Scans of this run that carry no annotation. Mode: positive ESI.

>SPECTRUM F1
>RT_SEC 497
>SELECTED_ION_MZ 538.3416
peak_mz  rel_int [%]
309.280  26
310.276  5
497.278  7
535.330  8
536.329  24
536.574  5
536.826  20
538.341  100
//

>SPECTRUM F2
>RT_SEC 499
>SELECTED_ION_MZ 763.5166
peak_mz  rel_int [%]
283.258  2
284.267  2
309.278  2
311.298  3
312.305  1
678.906  1
759.487  1
760.485  3
761.496  4
763.518  100
//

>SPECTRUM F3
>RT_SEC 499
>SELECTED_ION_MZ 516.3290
peak_mz  rel_int [%]
309.279  23
311.298  6
514.317  13
514.817  6
516.328  100
//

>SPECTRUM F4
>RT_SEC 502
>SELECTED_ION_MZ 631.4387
peak_mz  rel_int [%]
309.279  2
311.296  6
331.218  3
629.430  18
631.439  100
//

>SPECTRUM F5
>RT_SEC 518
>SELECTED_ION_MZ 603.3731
peak_mz  rel_int [%]
311.296  22
312.293  5
601.425  5
603.369  100
//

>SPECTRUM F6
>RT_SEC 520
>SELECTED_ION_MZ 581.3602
peak_mz  rel_int [%]
311.295  15
312.300  4
579.353  3
581.358  100
//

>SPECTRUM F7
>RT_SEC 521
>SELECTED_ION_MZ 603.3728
peak_mz  rel_int [%]
311.292  17
601.433  24
603.369  100
//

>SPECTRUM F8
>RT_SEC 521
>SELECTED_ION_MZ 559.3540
peak_mz  rel_int [%]
311.296  100
312.297  16
557.404  34
//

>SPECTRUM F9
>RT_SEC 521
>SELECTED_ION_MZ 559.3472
peak_mz  rel_int [%]
311.295  21
312.295  4
557.398  15
559.347  100
//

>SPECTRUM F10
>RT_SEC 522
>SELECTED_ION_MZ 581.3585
peak_mz  rel_int [%]
311.295  28
312.285  6
579.339  5
581.359  100
//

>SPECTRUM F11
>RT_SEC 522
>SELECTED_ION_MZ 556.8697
peak_mz  rel_int [%]
311.294  100
312.292  20
//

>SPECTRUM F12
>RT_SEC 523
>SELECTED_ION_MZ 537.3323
peak_mz  rel_int [%]
311.294  28
312.297  7
535.326  3
537.334  100
//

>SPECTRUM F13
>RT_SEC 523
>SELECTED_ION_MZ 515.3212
peak_mz  rel_int [%]
311.295  46
312.299  12
513.377  33
515.319  100
//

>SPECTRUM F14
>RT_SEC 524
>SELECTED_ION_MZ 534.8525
peak_mz  rel_int [%]
282.278  17
299.308  17
311.294  100
312.291  43
//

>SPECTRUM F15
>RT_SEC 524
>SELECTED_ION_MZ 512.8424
peak_mz  rel_int [%]
311.297  100
312.299  25
//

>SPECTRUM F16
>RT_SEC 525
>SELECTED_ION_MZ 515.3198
peak_mz  rel_int [%]
311.294  37
312.299  14
513.372  19
515.319  100
//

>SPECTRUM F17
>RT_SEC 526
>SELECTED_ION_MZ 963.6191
peak_mz  rel_int [%]
311.295  4
312.296  3
313.307  2
961.645  1
963.622  100
//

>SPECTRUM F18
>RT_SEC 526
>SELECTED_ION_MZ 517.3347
peak_mz  rel_int [%]
311.295  42
312.300  10
515.318  39
515.820  29
517.334  100
//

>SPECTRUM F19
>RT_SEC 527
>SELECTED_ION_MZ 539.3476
peak_mz  rel_int [%]
282.278  6
311.294  17
312.300  13
536.619  8
537.336  25
537.835  12
539.347  100
//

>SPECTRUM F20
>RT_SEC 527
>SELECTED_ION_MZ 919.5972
peak_mz  rel_int [%]
311.296  3
312.300  4
919.598  100
//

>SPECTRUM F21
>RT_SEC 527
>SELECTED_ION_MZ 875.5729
peak_mz  rel_int [%]
311.296  2
312.299  1
875.569  100
//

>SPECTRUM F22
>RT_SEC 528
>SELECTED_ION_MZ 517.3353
peak_mz  rel_int [%]
133.086  6
311.291  16
515.336  9
517.335  100
//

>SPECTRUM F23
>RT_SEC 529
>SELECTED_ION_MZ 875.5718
peak_mz  rel_int [%]
311.295  4
312.301  2
875.572  100
//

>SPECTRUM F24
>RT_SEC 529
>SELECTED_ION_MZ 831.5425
peak_mz  rel_int [%]
311.304  1
312.297  1
829.040  1
831.544  100
//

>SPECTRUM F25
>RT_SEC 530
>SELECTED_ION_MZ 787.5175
peak_mz  rel_int [%]
311.297  1
312.300  1
787.517  100
//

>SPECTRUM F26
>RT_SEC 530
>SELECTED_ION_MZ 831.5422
peak_mz  rel_int [%]
133.084  1
311.296  6
312.296  3
829.049  2
831.543  100
//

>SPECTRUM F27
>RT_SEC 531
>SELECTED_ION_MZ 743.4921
peak_mz  rel_int [%]
164.008  3
339.288  1
577.519  1
599.512  1
603.469  1
603.534  16
604.541  5
605.539  2
740.515  3
743.492  100
//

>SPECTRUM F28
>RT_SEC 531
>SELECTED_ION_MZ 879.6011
peak_mz  rel_int [%]
177.112  1
311.297  3
312.301  2
313.298  1
875.568  3
876.573  3
876.654  1
877.561  1
879.601  100
//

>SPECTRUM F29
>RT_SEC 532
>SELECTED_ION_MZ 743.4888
peak_mz  rel_int [%]
164.008  3
265.251  2
603.535  23
604.543  6
743.492  100
//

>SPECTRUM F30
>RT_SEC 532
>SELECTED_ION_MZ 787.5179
peak_mz  rel_int [%]
133.086  2
311.297  23
312.298  4
787.516  100
//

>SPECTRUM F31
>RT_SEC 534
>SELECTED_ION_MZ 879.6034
peak_mz  rel_int [%]
311.299  4
875.564  7
876.580  11
877.569  5
879.600  100
//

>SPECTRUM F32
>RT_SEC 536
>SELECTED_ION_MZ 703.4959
peak_mz  rel_int [%]
184.075  7
312.303  2
313.307  1
699.977  1
700.484  1
700.972  1
701.487  1
703.495  100
//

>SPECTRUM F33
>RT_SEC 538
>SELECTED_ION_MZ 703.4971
peak_mz  rel_int [%]
184.074  10
312.296  1
401.365  1
699.476  1
699.979  4
700.477  4
701.470  2
703.496  100
//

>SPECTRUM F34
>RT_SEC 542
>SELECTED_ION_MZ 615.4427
peak_mz  rel_int [%]
285.021  4
299.068  4
355.071  7
356.072  7
357.069  5
613.403  4
615.442  100
//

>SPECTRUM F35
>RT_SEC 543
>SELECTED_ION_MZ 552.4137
peak_mz  rel_int [%]
166.998  2
311.297  5
550.629  25
552.414  100
//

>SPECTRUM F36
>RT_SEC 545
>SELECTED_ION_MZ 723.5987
peak_mz  rel_int [%]
578.521  3
579.527  6
723.601  100
//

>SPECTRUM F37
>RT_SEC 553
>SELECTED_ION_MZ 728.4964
peak_mz  rel_int [%]
591.532  5
728.498  100
//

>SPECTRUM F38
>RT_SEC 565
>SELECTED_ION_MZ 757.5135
peak_mz  rel_int [%]
601.524  5
755.457  10
757.518  100
//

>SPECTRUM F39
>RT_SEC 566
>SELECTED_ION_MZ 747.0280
peak_mz  rel_int [%]
117.092  13
157.117  6
175.134  6
265.252  5
339.293  8
339.320  6
389.253  8
447.292  9
505.334  7
603.533  100
604.537  42
605.546  9
619.397  9
621.416  7
679.470  8
737.521  6
//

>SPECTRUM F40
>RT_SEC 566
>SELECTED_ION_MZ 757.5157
peak_mz  rel_int [%]
755.439  8
757.520  100
//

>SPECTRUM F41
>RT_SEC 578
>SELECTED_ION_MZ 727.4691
peak_mz  rel_int [%]
87.043  6
475.283  5
591.527  5
704.465  8
727.470  100
//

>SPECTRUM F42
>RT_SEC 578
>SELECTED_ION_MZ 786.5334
peak_mz  rel_int [%]
117.090  5
786.540  100
//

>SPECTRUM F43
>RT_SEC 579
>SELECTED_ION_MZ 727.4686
peak_mz  rel_int [%]
475.301  4
591.367  5
591.513  5
704.480  4
727.471  100
//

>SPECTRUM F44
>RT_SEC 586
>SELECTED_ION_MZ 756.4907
peak_mz  rel_int [%]
190.909  5
733.996  7
756.491  100
//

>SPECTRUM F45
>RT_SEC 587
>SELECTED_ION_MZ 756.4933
peak_mz  rel_int [%]
475.283  4
533.324  4
733.508  4
756.492  100
//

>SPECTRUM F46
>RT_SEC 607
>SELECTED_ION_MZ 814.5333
peak_mz  rel_int [%]
200.121  6
311.298  5
417.248  6
475.288  4
812.045  5
814.530  100
//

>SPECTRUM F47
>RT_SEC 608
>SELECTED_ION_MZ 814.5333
peak_mz  rel_int [%]
475.284  5
707.454  4
814.533  100
//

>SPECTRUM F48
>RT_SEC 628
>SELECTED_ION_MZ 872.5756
peak_mz  rel_int [%]
227.201  4
255.233  14
281.247  5
309.278  13
311.297  10
417.254  5
475.292  8
591.379  7
649.410  6
791.508  7
792.013  5
870.586  4
871.065  4
872.575  100
//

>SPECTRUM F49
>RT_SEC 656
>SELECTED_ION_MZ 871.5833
peak_mz  rel_int [%]
133.086  7
239.239  2
255.233  6
283.264  100
284.267  18
287.153  3
311.296  9
312.302  3
//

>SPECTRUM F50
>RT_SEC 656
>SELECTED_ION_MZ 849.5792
peak_mz  rel_int [%]
89.060  5
133.087  6
177.118  3
239.235  3
255.238  4
256.236  3
283.220  4
283.265  100
284.267  18
305.156  3
//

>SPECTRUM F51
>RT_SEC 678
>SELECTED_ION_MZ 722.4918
peak_mz  rel_int [%]
439.207  13
440.211  3
495.196  2
495.267  69
496.269  20
497.268  3
551.328  100
552.332  37
553.336  5
607.392  86
608.396  39
609.395  8
663.455  75
664.458  35
665.462  8
685.433  48
686.444  14
//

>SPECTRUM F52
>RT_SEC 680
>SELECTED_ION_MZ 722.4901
peak_mz  rel_int [%]
439.204  8
495.266  68
496.267  21
497.276  7
551.330  100
552.331  31
553.333  4
607.391  85
608.393  31
609.394  8
663.358  2
663.454  63
664.458  38
665.461  6
685.433  55
686.439  16
//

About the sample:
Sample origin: Leptospira
Instrument: maXis
Study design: Three Leptospira strains were grown in two media, a minimal medium and a medium with vitamin B12, to compare their metabolite profiles. Blanks and standard mixes were run alongside the cultures.
This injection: method: C18 LC-MS/MS positive mode, maXis; medium: minimal medium; strain: Paris
Title: Leptospira-media-test
Keywords: Leptospira media
Accession: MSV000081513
